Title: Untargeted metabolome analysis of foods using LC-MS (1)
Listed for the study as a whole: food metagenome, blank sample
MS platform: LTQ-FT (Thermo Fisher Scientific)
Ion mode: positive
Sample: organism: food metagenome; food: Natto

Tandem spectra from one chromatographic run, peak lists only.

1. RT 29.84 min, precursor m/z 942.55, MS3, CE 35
```text
925.5799 : 36
924.5425 : 77
898.4357 : 4
814.4565 : 82
797.4237 : 6
796.4811 : 27
779.6176 : 4
778.4556 : 4
717.4269 : 100
668.3769 : 18
655.6190 : 4
651.4919 : 6
650.5740 : 6
620.2555 : 8
588.8572 : 7
571.4338 : 13
540.5067 : 3
539.5267 : 34
524.5057 : 7
522.3751 : 12
521.3989 : 13
504.3766 : 7
494.3834 : 10
476.7433 : 4
466.2109 : 3
442.1174 : 7
424.5220 : 3
411.1227 : 15
380.5963 : 3
379.2219 : 8
367.2209 : 3
314.1445 : 5
```

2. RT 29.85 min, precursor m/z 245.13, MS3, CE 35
```text
227.0860 : 91
198.9766 : 32
183.0632 : 4
148.0159 : 100
129.8414 : 4
69.9771 : 21
```

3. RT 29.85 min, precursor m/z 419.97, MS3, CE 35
```text
411.3623 : 100
363.1586 : 94
358.3218 : 64
282.6423 : 91
159.0391 : 40
152.5999 : 95
```

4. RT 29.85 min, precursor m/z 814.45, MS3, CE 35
```text
798.5623 : 7
797.4771 : 46
796.4557 : 23
779.3923 : 4
762.3261 : 4
752.5279 : 3
736.2386 : 4
718.4323 : 4
717.3601 : 38
700.3477 : 3
687.3927 : 4
686.4672 : 7
668.3757 : 30
650.3863 : 5
632.6204 : 3
620.2109 : 4
603.3204 : 4
572.3508 : 5
557.3536 : 7
540.4302 : 19
522.0884 : 3
512.4048 : 5
494.2277 : 9
425.2737 : 3
411.3193 : 100
367.2518 : 4
314.2753 : 9
296.1664 : 5
```

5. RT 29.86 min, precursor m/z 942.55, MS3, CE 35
```text
925.5695 : 72
924.6133 : 98
908.4879 : 5
907.6220 : 6
906.3614 : 6
898.6801 : 7
880.6201 : 4
814.5577 : 79
797.4411 : 5
796.5265 : 25
779.5767 : 5
778.6493 : 3
751.2932 : 4
717.3372 : 65
699.5074 : 9
670.1240 : 5
668.4361 : 31
651.6401 : 8
650.3315 : 5
632.6672 : 3
587.3571 : 4
540.3186 : 12
539.3809 : 100
522.4010 : 4
521.3314 : 15
494.3994 : 3
448.8408 : 3
443.1380 : 6
442.3412 : 7
424.2906 : 11
411.2119 : 33
407.0869 : 4
341.2249 : 3
305.2697 : 8
```

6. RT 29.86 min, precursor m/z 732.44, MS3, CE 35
```text
715.5464 : 13
714.7457 : 7
704.5286 : 100
568.5126 : 5
551.4098 : 6
541.6170 : 5
359.1140 : 10
```

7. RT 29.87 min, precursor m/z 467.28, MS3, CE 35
```text
459.0683 : 46
458.3250 : 100
456.8068 : 13
449.6741 : 34
446.8719 : 5
444.6269 : 23
428.5533 : 14
422.9852 : 7
409.9358 : 16
409.0269 : 7
405.6505 : 7
394.1516 : 27
387.1535 : 3
383.0497 : 4
380.1243 : 8
366.2681 : 5
365.2792 : 57
364.5717 : 9
359.2619 : 35
348.0286 : 11
311.2360 : 11
310.2581 : 8
309.1200 : 23
292.1623 : 28
245.1575 : 24
183.1252 : 14
```

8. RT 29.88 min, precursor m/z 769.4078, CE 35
```text
557.3474 : 100
```

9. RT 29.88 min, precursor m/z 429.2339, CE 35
```text
245.0693 : 100
```

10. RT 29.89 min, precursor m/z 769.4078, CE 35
```text
558.3379 : 36
557.3858 : 100
```

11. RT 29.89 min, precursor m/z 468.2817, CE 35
```text
450.2526 : 6
270.1149 : 100
```

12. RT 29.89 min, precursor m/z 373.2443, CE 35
```text
364.0813 : 13
356.2411 : 4
355.2268 : 13
311.0740 : 6
260.2104 : 6
227.1266 : 9
223.0896 : 7
213.1429 : 4
147.0327 : 100
129.9631 : 11
```

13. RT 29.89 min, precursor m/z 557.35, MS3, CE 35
```text
540.4200 : 3
539.4114 : 59
495.4725 : 3
470.2543 : 27
460.2565 : 95
452.2908 : 100
443.2357 : 5
442.2651 : 6
424.3301 : 14
363.2262 : 4
355.1716 : 17
346.0853 : 3
345.1813 : 43
328.1418 : 22
327.0205 : 5
323.2377 : 18
305.1838 : 11
258.1771 : 9
241.0939 : 10
240.1139 : 9
226.1205 : 14
195.0599 : 3
```

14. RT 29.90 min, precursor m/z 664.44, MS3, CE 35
```text
647.6586 : 30
646.4547 : 24
636.5771 : 64
629.1743 : 7
619.6935 : 5
577.1613 : 5
567.5400 : 3
566.0606 : 8
565.2790 : 100
550.3176 : 12
547.3071 : 6
535.1685 : 5
533.7433 : 4
453.2382 : 4
452.3556 : 58
435.3418 : 15
434.3411 : 10
421.0818 : 9
416.2111 : 14
383.0342 : 6
381.1804 : 5
323.3711 : 50
295.4716 : 4
258.1401 : 9
```

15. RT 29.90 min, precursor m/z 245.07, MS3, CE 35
```text
227.1467 : 73
199.0994 : 21
182.9703 : 3
147.9370 : 100
129.9554 : 6
116.0433 : 4
69.9031 : 16
```

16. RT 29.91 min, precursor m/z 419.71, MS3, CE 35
```text
411.5148 : 16
410.8517 : 100
405.9389 : 6
401.2877 : 4
382.2076 : 13
359.4119 : 16
353.1835 : 18
248.2672 : 14
231.4104 : 10
```

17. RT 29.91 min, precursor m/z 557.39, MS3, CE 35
```text
540.4041 : 11
539.3317 : 60
471.3455 : 3
470.2905 : 30
461.3624 : 9
460.2901 : 89
453.3903 : 8
452.2905 : 100
443.3329 : 6
442.2502 : 7
424.3536 : 11
355.2373 : 17
346.2639 : 6
345.1866 : 47
328.2837 : 16
327.2945 : 7
323.1713 : 19
305.1876 : 13
258.1865 : 6
241.1281 : 9
240.0791 : 9
226.1275 : 13
212.0737 : 5
```

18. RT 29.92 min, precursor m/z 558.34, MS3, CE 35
```text
540.3823 : 53
539.3376 : 49
522.2638 : 4
471.4123 : 24
470.3223 : 31
461.3585 : 65
460.3118 : 100
453.3450 : 71
452.3266 : 87
444.3583 : 4
443.3665 : 13
442.2118 : 11
425.3672 : 11
424.2773 : 11
373.1809 : 3
364.2800 : 3
363.0994 : 6
356.2560 : 12
355.2139 : 18
346.2449 : 25
345.2239 : 51
329.2467 : 9
328.1507 : 28
327.1055 : 5
324.1960 : 9
323.2045 : 20
306.2214 : 6
305.2682 : 12
259.1053 : 3
258.2452 : 7
241.0498 : 13
240.0610 : 11
227.1089 : 4
226.0531 : 20
212.0285 : 3
195.2026 : 8
```

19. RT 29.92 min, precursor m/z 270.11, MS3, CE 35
```text
195.0235 : 13
173.0768 : 100
125.9565 : 5
```

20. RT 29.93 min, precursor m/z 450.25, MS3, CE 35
```text
433.3192 : 3
432.2320 : 28
405.2999 : 3
402.2228 : 4
391.4081 : 5
359.4945 : 8
349.1970 : 6
315.0966 : 8
235.1276 : 14
224.3535 : 3
216.1208 : 100
207.0633 : 6
```

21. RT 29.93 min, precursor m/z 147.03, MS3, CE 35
```text
129.9214 : 100
```

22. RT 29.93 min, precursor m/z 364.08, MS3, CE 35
```text
356.0006 : 30
355.1594 : 93
351.3061 : 22
349.4551 : 100
339.3304 : 60
331.8512 : 63
291.1725 : 24
257.9262 : 9
250.1360 : 13
247.2499 : 23
244.0833 : 16
237.0973 : 24
```

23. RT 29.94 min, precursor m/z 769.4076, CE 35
```text
557.3300 : 100
```

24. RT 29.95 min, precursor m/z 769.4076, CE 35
```text
558.3377 : 72
557.3602 : 100
```

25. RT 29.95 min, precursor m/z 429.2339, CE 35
```text
245.0905 : 100
```

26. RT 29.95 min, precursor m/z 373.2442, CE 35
```text
355.1792 : 11
311.3088 : 3
260.1881 : 5
227.0480 : 10
223.1051 : 8
212.9810 : 4
146.9514 : 100
129.9465 : 15
```

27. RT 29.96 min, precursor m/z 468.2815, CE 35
```text
450.2042 : 8
270.2364 : 100
```

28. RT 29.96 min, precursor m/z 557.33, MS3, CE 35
```text
539.2954 : 62
470.3582 : 31
460.3135 : 96
452.2360 : 100
443.2621 : 6
442.2509 : 8
424.3472 : 12
363.1837 : 6
355.1949 : 17
345.2003 : 39
328.2226 : 17
327.2590 : 6
323.3162 : 22
305.3250 : 10
258.0846 : 10
241.1665 : 8
240.1536 : 7
226.0409 : 11
212.1329 : 4
```

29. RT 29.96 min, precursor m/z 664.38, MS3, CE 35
```text
647.6310 : 20
646.6690 : 19
636.4119 : 100
601.2473 : 4
565.5286 : 70
551.3332 : 7
549.6547 : 6
547.1736 : 5
453.2737 : 3
452.2975 : 53
421.6078 : 5
406.3656 : 7
371.5631 : 8
323.0219 : 27
```

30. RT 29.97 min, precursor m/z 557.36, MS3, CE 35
```text
540.4744 : 14
539.3937 : 52
521.2904 : 3
470.3215 : 29
461.3469 : 15
460.2549 : 90
453.2612 : 9
452.2866 : 100
443.3726 : 6
442.3039 : 7
425.1918 : 5
424.3069 : 11
363.0637 : 6
355.2985 : 14
346.2742 : 9
345.1981 : 42
328.2451 : 15
327.1397 : 5
323.2691 : 17
305.1770 : 10
258.0899 : 5
241.1077 : 9
240.0233 : 9
226.1442 : 13
212.0893 : 4
```

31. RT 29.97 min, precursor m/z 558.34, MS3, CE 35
```text
541.3774 : 5
540.3355 : 72
539.3358 : 33
495.5012 : 3
471.2648 : 29
470.2662 : 20
461.3068 : 91
460.2383 : 88
453.3147 : 100
452.3351 : 76
444.2280 : 6
443.3339 : 19
442.4707 : 5
425.4059 : 11
424.3783 : 8
364.2847 : 5
363.1805 : 10
356.2595 : 12
355.1861 : 16
346.2211 : 27
345.1868 : 49
329.2083 : 11
328.2281 : 21
327.1492 : 5
324.2633 : 12
323.2373 : 17
306.1392 : 7
305.3092 : 15
259.1921 : 3
258.2312 : 12
241.0961 : 14
240.0790 : 15
227.1190 : 7
226.0870 : 10
213.1721 : 3
212.0886 : 8
```

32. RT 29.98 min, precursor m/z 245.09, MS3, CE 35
```text
227.1316 : 81
199.0916 : 17
147.9640 : 100
69.9075 : 14
```

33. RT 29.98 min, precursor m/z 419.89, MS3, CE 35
```text
411.0629 : 25
367.0610 : 11
339.1547 : 25
308.8166 : 20
245.2465 : 38
241.1790 : 31
230.2230 : 22
221.1607 : 100
```

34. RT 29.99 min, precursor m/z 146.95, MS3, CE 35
```text
129.9494 : 100
```

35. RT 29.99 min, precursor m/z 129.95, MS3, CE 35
```text
102.0748 : 15
83.9032 : 100
```

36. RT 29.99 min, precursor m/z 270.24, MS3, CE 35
```text
195.0784 : 12
173.0754 : 100
125.8631 : 5
```

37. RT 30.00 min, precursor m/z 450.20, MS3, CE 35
```text
433.1248 : 3
432.2821 : 40
415.1983 : 3
363.0972 : 7
349.1595 : 4
337.3906 : 6
329.4857 : 5
248.2293 : 3
216.2041 : 100
173.0189 : 3
```

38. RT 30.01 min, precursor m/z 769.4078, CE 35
```text
558.3954 : 76
557.3508 : 100
```

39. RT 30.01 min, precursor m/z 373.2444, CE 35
```text
363.9986 : 10
356.2734 : 4
355.2125 : 10
260.0447 : 7
227.0717 : 15
223.1245 : 7
147.0019 : 100
129.9852 : 13
```

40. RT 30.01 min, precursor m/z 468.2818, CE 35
```text
450.2624 : 5
270.1056 : 100
```
